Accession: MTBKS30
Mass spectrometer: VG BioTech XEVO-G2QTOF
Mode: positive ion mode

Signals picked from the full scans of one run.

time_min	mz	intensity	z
3.87	215.107	2.6e2	-
3.87	494.141	2.2e2	-
3.87	269.134	1.9e2	-
3.87	163.108	1.8e2	-
3.87	606.289	1.7e2	-
3.88	205.121	2.4e2	-
3.88	163.074	2.1e2	-
3.88	189.127	2.0e2	-
3.88	112.020	1.7e2	-
3.88	422.208	1.7e2	-
3.88	143.070	1.4e2	-
3.89	325.145	4.6e2	-
3.89	325.059	2.4e2	-
3.89	389.216	2.4e2	-
3.89	624.290	2.3e2	-
3.92	649.120	5.7e2	1
3.92	608.293	3.1e2	1
3.92	129.054	2.7e2	-
3.92	433.159	2.0e2	-
3.92	572.214	1.8e2	-
3.92	295.103	1.7e2	-
3.92	179.106	1.3e2	-
3.94	1222.311	5.3e2	-
3.94	1275.230	5.2e2	-
3.94	302.040	3.3e2	-
3.94	519.024	3.3e2	-
3.94	85.029	1.4e2	-
3.94	519.009	1.4e2	-
3.95	163.132	5.3e2	-
3.95	664.087	2.4e2	-
3.95	630.140	2.0e2	-
3.95	626.294	1.5e2	-
3.97	269.144	2.0e2	-
3.97	711.279	1.4e2	-
3.98	387.203	4.2e2	-
3.98	486.232	3.1e2	-
3.98	181.122	2.5e2	-
3.99	341.136	4.0e2	-
3.99	398.180	3.4e2	-
3.99	323.124	3.3e2	-
3.99	207.065	1.7e2	-
3.99	453.269	1.3e2	-
4.00	311.127	5.1e2	-
4.00	323.129	3.7e2	-
4.00	227.166	3.3e2	-
4.00	130.964	3.2e2	-
4.00	169.974	3.0e2	-
4.00	569.231	2.6e2	-
4.00	137.059	2.3e2	-
4.00	206.081	2.1e2	-
4.00	175.149	2.1e2	-
4.00	251.123	1.3e2	-
4.00	471.264	1.3e2	-
4.01	169.085	4.6e2	-
4.01	613.178	3.4e2	-
4.01	139.074	1.6e2	-
4.01	141.960	1.3e2	-
4.01	149.930	1.3e2	-
4.01	167.106	1.6e2	-
4.02	186.955	2.0e2	-
4.05	141.089	1.7e2	-
4.06	209.155	3.7e2	-
4.06	371.149	2.4e2	-
4.06	130.967	3.5e2	-
4.06	425.158	1.7e2	-
4.06	202.949	1.4e2	-
4.06	342.226	1.3e2	-
4.08	413.337	4.2e2	-
4.08	304.046	3.2e2	-
4.08	411.319	2.4e2	-
4.08	372.205	2.1e2	-
4.09	395.333	3.7e2	-
4.09	591.381	2.5e2	-
4.09	755.369	2.3e2	-
4.09	377.319	2.1e2	-
4.09	754.347	1.8e2	-
4.09	389.219	1.3e2	-
4.09	123.117	1.3e2	-
4.11	427.168	4.3e2	-
4.11	753.325	2.9e2	-
4.11	311.236	2.3e2	-
4.11	137.097	2.0e2	-
4.11	555.361	1.6e2	-
4.12	486.233	1.9e2	-
4.12	502.021	1.8e2	-
4.12	413.349	1.5e2	-
4.12	182.985	1.5e2	-
4.12	210.158	1.4e2	-
4.13	163.111	1.4e2	-
4.14	205.122	2.9e2	-
4.14	133.102	1.3e2	-
4.15	625.285	1.9e2	-
4.15	592.287	1.9e2	-
4.15	130.007	1.8e2	-
4.18	1242.243	4.1e2	-
4.18	606.265	3.7e2	-
4.20	309.119	5.6e2	-
4.20	129.055	4.0e2	-
4.20	1227.286	2.5e2	-
4.20	648.079	2.1e2	-
